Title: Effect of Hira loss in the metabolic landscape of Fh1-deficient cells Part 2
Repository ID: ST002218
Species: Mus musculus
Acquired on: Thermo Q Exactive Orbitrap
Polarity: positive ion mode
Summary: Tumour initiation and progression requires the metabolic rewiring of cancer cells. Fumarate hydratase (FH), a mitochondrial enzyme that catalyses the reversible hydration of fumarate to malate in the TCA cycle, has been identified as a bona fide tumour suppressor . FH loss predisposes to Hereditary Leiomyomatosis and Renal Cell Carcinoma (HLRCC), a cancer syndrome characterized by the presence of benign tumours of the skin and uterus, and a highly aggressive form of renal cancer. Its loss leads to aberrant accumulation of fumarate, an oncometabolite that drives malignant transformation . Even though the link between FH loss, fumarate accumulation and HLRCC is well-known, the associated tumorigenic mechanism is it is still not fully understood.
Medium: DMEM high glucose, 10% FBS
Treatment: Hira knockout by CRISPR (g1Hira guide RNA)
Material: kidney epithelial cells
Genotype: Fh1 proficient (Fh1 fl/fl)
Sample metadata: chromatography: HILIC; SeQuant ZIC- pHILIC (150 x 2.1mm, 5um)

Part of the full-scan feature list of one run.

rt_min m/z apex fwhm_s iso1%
6.15 468.389 1.0e5 23 -
6.17 130.159 4.1e5 29 -
6.17 126.141 3.3e5 19 -
6.17 760.584 2.4e5 37 -
6.17 396.168 1.0e5 9 -
6.19 381.180 3.2e5 23 -
6.19 126.133 3.1e5 18 -
6.19 109.076 1.7e5 30 -
6.19 472.299 1.6e5 24 -
6.19 126.123 1.3e5 14 -
6.19 212.078 1.1e5 16 -
6.19 528.361 1.0e5 15 -
6.21 114.091 1.2e6 18 -
6.21 125.130 9.8e5 8 -
6.21 384.179 2.1e5 33 -
6.21 127.133 1.9e5 18 -
6.21 454.134 1.5e5 19 -
6.21 212.011 1.4e5 29 -
6.23 364.268 7.8e5 21 -
6.23 95.060 2.5e5 88 -
6.23 508.347 2.4e5 21 38
6.23 125.071 1.8e5 15 -
6.23 761.586 1.7e5 29 -
6.23 210.113 1.2e5 10 -
6.23 264.159 1.1e5 6 -
6.25 244.094 1.0e6 30 9
6.25 228.123 6.7e5 32 15
6.25 212.127 2.1e5 9 -
6.25 337.224 1.5e5 13 -
6.25 126.151 1.3e5 13 -
6.25 158.096 1.1e5 9 -
6.27 171.090 2.3e5 28 -
6.27 174.095 1.8e5 29 -
6.27 212.062 1.5e5 9 -
6.27 266.076 9.7e4 23 -
6.30 279.159 3.1e5 107 -
6.30 117.068 2.0e5 6 -
6.30 212.131 1.1e5 15 -
6.32 102.128 1.1e6 9 -
6.32 88.076 5.2e5 8 -
